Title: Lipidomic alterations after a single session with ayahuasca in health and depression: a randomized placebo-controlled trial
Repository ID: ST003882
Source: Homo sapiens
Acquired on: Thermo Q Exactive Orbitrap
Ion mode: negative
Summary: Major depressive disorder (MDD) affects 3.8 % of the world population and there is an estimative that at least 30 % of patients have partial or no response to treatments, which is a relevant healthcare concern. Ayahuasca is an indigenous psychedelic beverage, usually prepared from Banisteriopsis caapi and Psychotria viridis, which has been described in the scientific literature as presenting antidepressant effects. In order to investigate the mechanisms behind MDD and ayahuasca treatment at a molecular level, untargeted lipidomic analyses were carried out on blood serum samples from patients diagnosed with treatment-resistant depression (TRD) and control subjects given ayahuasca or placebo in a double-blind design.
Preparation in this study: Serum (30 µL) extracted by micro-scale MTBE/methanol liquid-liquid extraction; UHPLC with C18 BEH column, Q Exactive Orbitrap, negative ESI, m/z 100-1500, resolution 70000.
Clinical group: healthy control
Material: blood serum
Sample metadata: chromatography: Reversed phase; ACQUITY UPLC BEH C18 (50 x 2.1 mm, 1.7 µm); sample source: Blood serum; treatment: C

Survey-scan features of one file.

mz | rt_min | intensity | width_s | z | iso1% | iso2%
981.604 | 11.34 | 2.3e5 | 6 | - | - | -
224.023 | 11.34 | 2.0e5 | 12 | - | - | -
369.192 | 11.34 | 1.9e5 | 4 | - | - | -
390.001 | 11.34 | 1.8e5 | 14 | - | - | -
843.854 | 11.35 | 2.9e5 | 10 | 1 | 75 | -
457.281 | 11.35 | 1.8e5 | 8 | - | - | -
301.011 | 11.36 | 2.6e5 | 10 | - | - | -
283.118 | 11.36 | 2.1e5 | 7 | - | - | -
397.333 | 11.36 | 1.9e5 | 7 | - | - | -
264.161 | 11.36 | 1.7e5 | 6 | - | - | -
141.053 | 11.36 | 1.6e5 | 15 | - | - | -
217.014 | 11.38 | 4.3e5 | 16 | - | - | -
699.615 | 11.38 | 3.7e5 | 22 | - | - | -
194.989 | 11.38 | 2.8e5 | 24 | - | - | -
116.929 | 11.38 | 2.2e5 | 5 | - | - | -
379.198 | 11.38 | 2.0e5 | 20 | - | - | -
423.421 | 11.38 | 1.8e5 | 6 | - | - | -
127.040 | 11.38 | 1.6e5 | 4 | - | - | -
806.618 | 11.39 | 4.4e5 | 19 | - | - | -
521.530 | 11.39 | 3.5e5 | 10 | - | - | -
294.180 | 11.39 | 2.2e5 | 7 | - | - | -
140.972 | 11.39 | 1.7e5 | 25 | - | - | -
591.319 | 11.40 | 2.3e5 | 19 | - | - | -
270.252 | 11.40 | 1.9e5 | 4 | - | - | -
484.312 | 11.40 | 1.9e5 | 9 | - | - | -
311.127 | 11.40 | 1.6e5 | 9 | - | - | -
700.618 | 11.41 | 2.5e5 | 15 | - | - | -
351.252 | 11.41 | 2.4e5 | 4 | - | - | -
651.247 | 11.41 | 2.3e5 | 5 | - | - | -
193.962 | 11.41 | 1.7e5 | 6 | - | - | -
438.967 | 11.42 | 4.0e5 | 46 | - | - | -
885.901 | 11.42 | 3.1e5 | 7 | - | - | -
355.011 | 11.42 | 2.6e5 | 26 | - | - | -
535.546 | 11.42 | 2.6e5 | 17 | - | - | -
494.341 | 11.42 | 2.6e5 | 12 | - | - | -
523.331 | 11.42 | 2.5e5 | 9 | - | - | -
549.525 | 11.42 | 2.4e5 | 5 | - | - | -
619.300 | 11.42 | 2.2e5 | 4 | - | - | -
170.911 | 11.42 | 2.1e5 | 9 | - | - | -
485.309 | 11.42 | 2.0e5 | 13 | - | - | -
216.989 | 11.42 | 1.6e5 | 17 | - | - | -
306.027 | 11.44 | 2.9e5 | 12 | - | - | -
178.978 | 11.44 | 2.0e5 | 5 | - | - | -
369.128 | 11.45 | 2.4e5 | 38 | - | - | -
315.254 | 11.46 | 1.9e5 | 6 | - | - | -
182.989 | 11.46 | 1.6e5 | 6 | - | - | -
358.962 | 11.47 | 2.8e5 | 69 | - | - | -
848.654 | 11.47 | 2.1e5 | 12 | - | - | -
592.281 | 11.47 | 1.9e5 | 4 | - | - | -
227.054 | 11.47 | 1.8e5 | 7 | - | - | -
483.174 | 11.47 | 1.5e5 | 5 | - | - | -
509.354 | 11.48 | 2.4e5 | 10 | - | - | -
475.175 | 11.48 | 2.3e5 | 14 | - | - | -
523.256 | 11.48 | 2.2e5 | 14 | - | - | -
301.078 | 11.48 | 2.1e5 | 9 | - | - | -
202.997 | 11.48 | 2.0e5 | 18 | - | - | -
231.087 | 11.48 | 1.9e5 | 13 | - | - | -
198.114 | 11.48 | 1.9e5 | 9 | - | - | -
574.965 | 11.48 | 1.9e5 | 6 | - | - | -
341.161 | 11.48 | 1.8e5 | 7 | - | - | -
495.442 | 11.48 | 1.8e5 | 4 | - | - | -
703.734 | 11.50 | 4.3e5 | 7 | - | - | -
473.282 | 11.50 | 3.4e5 | 5 | - | - | -
110.976 | 11.50 | 2.5e5 | 17 | - | - | -
108.997 | 11.50 | 2.3e5 | 12 | - | - | -
718.753 | 11.50 | 2.0e5 | 8 | - | - | -
159.103 | 11.50 | 1.8e5 | 14 | - | - | -
369.265 | 11.50 | 1.6e5 | 4 | - | - | -
338.240 | 11.51 | 2.8e5 | 43 | - | - | -
445.208 | 11.51 | 2.3e5 | 5 | - | - | -
257.240 | 11.51 | 2.2e5 | 18 | - | - | -
410.164 | 11.51 | 2.1e5 | 10 | - | - | -
126.905 | 11.51 | 2.1e5 | 25 | - | - | -
467.374 | 11.51 | 2.0e5 | 11 | - | - | -
443.229 | 11.51 | 1.6e5 | 4 | - | - | -
362.982 | 11.52 | 3.3e5 | 71 | - | - | -
280.979 | 11.52 | 3.3e5 | 76 | - | - | -
244.998 | 11.52 | 2.4e5 | 8 | - | - | -
418.216 | 11.52 | 1.8e5 | 7 | - | - | -
717.749 | 11.53 | 3.7e5 | 7 | - | - | -
847.652 | 11.54 | 3.0e5 | 20 | - | - | -
125.097 | 11.54 | 2.0e5 | 5 | - | - | -
295.095 | 11.56 | 2.1e5 | 9 | - | - | -
471.260 | 11.56 | 1.9e5 | 7 | - | - | -
476.983 | 11.56 | 1.9e5 | 7 | - | - | -
144.111 | 11.56 | 1.6e5 | 11 | - | - | -
169.051 | 11.56 | 1.5e5 | 9 | - | - | -
380.157 | 11.57 | 2.2e5 | 8 | - | - | -
139.077 | 11.57 | 2.1e5 | 7 | - | - | -
487.255 | 11.57 | 1.7e5 | 11 | - | - | -
335.127 | 11.57 | 1.7e5 | 12 | - | - | -
231.124 | 11.57 | 1.7e5 | 9 | - | - | -
165.067 | 11.57 | 1.6e5 | 4 | - | - | -
745.781 | 11.58 | 3.1e5 | 6 | - | - | -
187.134 | 11.58 | 2.5e5 | 22 | - | - | -
149.061 | 11.58 | 1.5e5 | 9 | - | - | -
413.221 | 11.59 | 4.4e5 | 112 | - | - | -
760.799 | 11.59 | 2.3e5 | 4 | - | - | -
627.018 | 11.59 | 2.1e5 | 10 | - | - | -
199.053 | 11.59 | 1.8e5 | 8 | - | - | -
759.796 | 11.60 | 2.6e5 | 8 | - | - | -
461.276 | 11.60 | 2.5e5 | 26 | - | - | -
687.572 | 11.60 | 2.3e5 | 19 | - | - | -
343.140 | 11.60 | 2.3e5 | 14 | - | - | -
577.593 | 11.60 | 2.3e5 | 7 | - | - | -
150.002 | 11.60 | 2.2e5 | 13 | - | - | -
187.010 | 11.60 | 2.2e5 | 9 | - | - | -
253.107 | 11.60 | 2.1e5 | 6 | - | - | -
397.162 | 11.60 | 1.7e5 | 6 | - | - | -
487.291 | 11.62 | 3.1e5 | 27 | - | - | -
485.309 | 11.62 | 2.3e5 | 19 | - | - | -
520.971 | 11.62 | 1.6e5 | 12 | - | - | -
180.067 | 11.62 | 1.5e5 | 5 | - | - | -
473.277 | 11.63 | 3.2e5 | 17 | - | - | -
125.995 | 11.63 | 3.1e5 | 33 | - | - | -
353.306 | 11.63 | 2.4e5 | 10 | - | - | -
284.030 | 11.63 | 2.3e5 | 33 | - | - | -
317.124 | 11.63 | 1.9e5 | 14 | - | - | -
381.169 | 11.63 | 1.6e5 | 8 | - | - | -
209.067 | 11.64 | 2.5e5 | 14 | - | - | -
385.223 | 11.64 | 2.3e5 | 54 | - | - | -
198.976 | 11.64 | 2.1e5 | 27 | - | - | -
395.353 | 11.64 | 1.8e5 | 8 | - | - | -
213.016 | 11.65 | 3.2e5 | 104 | - | - | -
467.205 | 11.65 | 2.3e5 | 11 | - | - | -
101.061 | 11.65 | 2.1e5 | 18 | - | - | -
170.911 | 11.65 | 2.1e5 | 3 | - | - | -
131.071 | 11.65 | 1.9e5 | 14 | - | - | -
394.976 | 11.65 | 1.8e5 | 10 | - | - | -
264.161 | 11.65 | 1.8e5 | 10 | - | - | -
371.280 | 11.65 | 1.6e5 | 6 | - | - | -
216.989 | 11.65 | 1.4e5 | 5 | - | - | -
371.171 | 11.66 | 4.2e5 | 98 | - | - | -
403.270 | 11.66 | 3.1e5 | 57 | - | - | -
787.827 | 11.66 | 3.0e5 | 5 | - | - | -
379.198 | 11.66 | 2.7e5 | 61 | - | - | -
670.574 | 11.66 | 2.3e5 | 30 | - | - | -
432.951 | 11.66 | 2.1e5 | 9 | - | - | -
391.234 | 11.66 | 2.1e5 | 6 | - | - | -
145.087 | 11.66 | 2.1e5 | 4 | - | - | -
387.239 | 11.66 | 1.8e5 | 8 | - | - | -
127.040 | 11.68 | 2.7e5 | 32 | - | - | -
491.249 | 11.68 | 2.5e5 | 16 | - | - | -
441.018 | 11.68 | 2.3e5 | 20 | - | - | -
340.294 | 11.68 | 1.9e5 | 7 | - | - | -
255.088 | 11.68 | 1.7e5 | 4 | - | - | -
415.270 | 11.68 | 1.6e5 | 4 | - | - | -
451.211 | 11.70 | 2.4e5 | 20 | - | - | -
341.160 | 11.70 | 2.4e5 | 7 | - | - | -
1163.894 | 11.70 | 2.1e5 | 7 | - | - | -
349.142 | 11.70 | 2.0e5 | 25 | - | - | -
315.254 | 11.70 | 1.9e5 | 6 | - | - | -
418.216 | 11.70 | 1.9e5 | 4 | - | - | -
452.294 | 11.70 | 1.9e5 | 9 | - | - | -
397.200 | 11.70 | 1.7e5 | 9 | - | - | -
375.166 | 11.71 | 4.4e5 | 80 | - | - | -
433.208 | 11.71 | 4.2e5 | 75 | - | - | -
144.111 | 11.71 | 2.4e5 | 6 | - | - | -
371.244 | 11.71 | 1.8e5 | 6 | - | - | -
431.265 | 11.71 | 1.5e5 | 4 | - | - | -
343.176 | 11.73 | 4.2e5 | 93 | - | - | -
661.548 | 11.73 | 3.0e5 | 28 | - | - | -
319.140 | 11.73 | 2.6e5 | 105 | - | - | -
475.291 | 11.73 | 2.4e5 | 18 | - | - | -
801.843 | 11.73 | 2.4e5 | 5 | - | - | -
233.103 | 11.73 | 1.8e5 | 7 | - | - | -
285.171 | 11.74 | 3.3e5 | 81 | - | - | -
206.155 | 11.74 | 2.6e5 | 20 | - | - | -
187.010 | 11.74 | 2.4e5 | 13 | - | - | -
475.175 | 11.74 | 2.3e5 | 30 | - | - | -
178.978 | 11.74 | 2.1e5 | 7 | - | - | -
517.265 | 11.74 | 1.9e5 | 12 | - | - | -
459.260 | 11.75 | 3.8e5 | 95 | - | - | -
419.228 | 11.75 | 3.4e5 | 87 | - | - | -
173.082 | 11.75 | 2.9e5 | 137 | - | - | -
311.150 | 11.75 | 2.5e5 | 27 | - | - | -
478.229 | 11.75 | 2.2e5 | 14 | - | - | -
352.213 | 11.75 | 2.1e5 | 17 | - | - | -
141.012 | 11.75 | 1.9e5 | 7 | - | - | -
355.249 | 11.75 | 1.8e5 | 5 | - | - | -
197.118 | 11.75 | 1.8e5 | 14 | - | - | -
381.132 | 11.75 | 1.7e5 | 15 | - | - | -
422.302 | 11.76 | 2.8e5 | 92 | - | - | -
281.174 | 11.76 | 2.4e5 | 10 | - | - | -
371.280 | 11.76 | 2.1e5 | 4 | - | - | -
361.150 | 11.76 | 1.8e5 | 8 | - | - | -
382.341 | 11.76 | 1.8e5 | 10 | - | - | -
209.067 | 11.76 | 1.8e5 | 4 | - | - | -
170.911 | 11.76 | 1.6e5 | 6 | - | - | -
206.995 | 11.77 | 3.2e5 | 66 | - | - | -
282.252 | 11.77 | 2.7e5 | 31 | - | - | -
531.317 | 11.77 | 2.2e5 | 5 | - | - | -
418.215 | 11.77 | 2.2e5 | 21 | - | - | -
424.388 | 11.77 | 2.0e5 | 7 | - | - | -
253.107 | 11.77 | 1.9e5 | 5 | - | - | -
383.317 | 11.77 | 1.6e5 | 9 | - | - | -
224.023 | 11.77 | 1.6e5 | 9 | - | - | -
303.145 | 11.79 | 4.1e5 | 91 | - | - | -
323.221 | 11.79 | 3.1e5 | 90 | - | - | -
195.103 | 11.79 | 2.6e5 | 12 | - | - | -
